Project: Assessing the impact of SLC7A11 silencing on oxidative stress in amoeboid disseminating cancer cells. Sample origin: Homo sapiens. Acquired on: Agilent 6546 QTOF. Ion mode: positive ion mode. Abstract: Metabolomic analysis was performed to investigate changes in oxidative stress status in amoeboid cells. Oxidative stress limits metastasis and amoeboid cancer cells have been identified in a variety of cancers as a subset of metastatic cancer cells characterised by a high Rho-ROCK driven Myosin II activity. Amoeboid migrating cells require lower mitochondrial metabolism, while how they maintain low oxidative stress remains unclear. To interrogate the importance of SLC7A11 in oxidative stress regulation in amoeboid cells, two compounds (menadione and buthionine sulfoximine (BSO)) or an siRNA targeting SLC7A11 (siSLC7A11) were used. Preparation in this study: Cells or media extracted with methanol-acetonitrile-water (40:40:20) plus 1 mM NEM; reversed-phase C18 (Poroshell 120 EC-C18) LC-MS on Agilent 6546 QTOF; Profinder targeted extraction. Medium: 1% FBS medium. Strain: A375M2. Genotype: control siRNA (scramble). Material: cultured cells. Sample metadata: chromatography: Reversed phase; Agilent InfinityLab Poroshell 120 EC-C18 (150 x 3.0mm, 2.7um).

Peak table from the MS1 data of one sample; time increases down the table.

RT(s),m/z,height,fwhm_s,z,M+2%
612,744.586,7.6e3,8,-,-
612,1224.089,7.3e3,10,-,-
612,952.178,7.2e3,6,-,-
612,716.557,7.1e3,9,-,-
612,972.073,7.0e3,7,-,-
612,879.358,6.8e3,6,-,-
612,972.181,6.7e3,7,-,-
612,783.600,6.4e3,7,-,-
612,1093.450,6.4e3,10,-,-
612,715.144,6.2e3,4,-,-
612,861.968,6.1e3,12,-,-
612,877.462,6.0e3,5,-,-
612,1093.585,5.9e3,9,-,-
612,714.392,5.8e3,9,-,-
612,996.708,5.5e3,13,-,-
612,877.164,5.5e3,5,-,-
612,996.294,5.5e3,9,-,-
612,957.739,5.4e3,6,-,-
612,766.936,5.4e3,14,-,-
612,783.424,5.3e3,5,-,-
612,957.177,5.3e3,6,3,-
612,859.367,5.2e3,14,-,-
612,659.902,5.1e3,8,-,-
613,952.518,2.5e4,9,3,-
613,1071.580,1.8e4,8,-,-
613,406.277,1.1e4,5,-,-
613,859.866,9.1e3,10,-,-
613,766.850,9.0e3,6,-,-
613,861.761,8.4e3,8,-,-
613,860.067,8.4e3,6,-,-
613,906.003,8.3e3,8,-,-
613,857.967,8.0e3,5,-,-
613,861.865,7.8e3,9,-,-
613,1074.078,7.1e3,6,2,-
613,875.265,6.8e3,9,-,-
613,857.979,6.8e3,6,-,-
613,1071.943,6.8e3,8,-,-
613,711.935,6.2e3,7,-,-
613,1093.573,6.2e3,10,-,-
613,174.877,6.2e3,49,-,-
613,781.337,6.2e3,6,-,-
613,1224.940,5.7e3,5,-,-
613,1249.798,5.6e3,9,-,-
613,954.732,5.4e3,7,3,-
613,878.957,5.4e3,8,-,-
613,712.149,5.3e3,9,-,-
613,712.076,5.2e3,7,-,-
613,818.856,5.1e3,6,-,-
614,714.475,1.3e4,8,2,-
614,766.777,1.2e4,8,-,-
614,952.291,1.1e4,9,3,-
614,1107.109,1.1e4,5,-,-
614,905.918,9.5e3,8,-,-
614,766.699,9.3e3,8,-,-
614,996.399,8.0e3,5,-,-
614,905.822,7.9e3,11,-,-
614,996.503,7.8e3,9,-,-
614,1224.228,7.6e3,11,-,-
614,874.868,7.2e3,7,-,-
614,906.094,7.2e3,5,-,-
614,830.343,6.9e3,16,3,-
614,1245.376,6.2e3,7,-,-
614,830.843,6.0e3,8,-,-
614,879.254,5.9e3,9,-,-
615,376.892,1.2e4,129,-,-
615,583.291,1.2e4,5,-,-
615,830.422,1.1e4,10,3,-
615,830.504,9.6e3,9,2,-
615,629.312,8.8e3,4,-,-
615,830.589,8.2e3,14,-,-
615,875.063,8.2e3,9,-,-
615,922.004,7.0e3,28,-,-
615,1107.001,6.9e3,11,3,-
615,1245.506,6.8e3,6,-,-
615,1107.229,6.7e3,9,-,-
615,779.895,5.9e3,10,-,-
615,1107.451,5.7e3,12,-,-
615,906.276,5.3e3,7,-,-
616,1071.585,1.5e4,5,-,-
616,140.949,1.2e4,92,-,-
616,195.112,6.2e3,6,-,-
616,1245.246,5.2e3,8,-,-
617,905.911,7.6e3,11,-,-
617,830.678,6.3e3,6,3,-
617,791.069,5.6e3,4,-,-
618,372.151,1.1e4,5,-,-
618,264.046,8.7e3,13,-,-
618,697.357,8.0e3,5,-,-
618,790.978,6.0e3,7,-,-
619,127.086,7.6e3,4,-,-
619,301.112,7.5e3,5,-,-
619,113.070,6.2e3,5,-,-
619,869.871,5.8e3,8,-,-
620,229.154,8.4e3,5,-,-
620,471.058,7.1e3,5,-,-
621,870.665,5.1e3,8,-,-
622,282.891,8.3e3,76,-,-
622,870.909,5.2e3,4,-,-
623,652.408,2.2e4,5,1,-
623,713.418,1.9e4,6,1,-
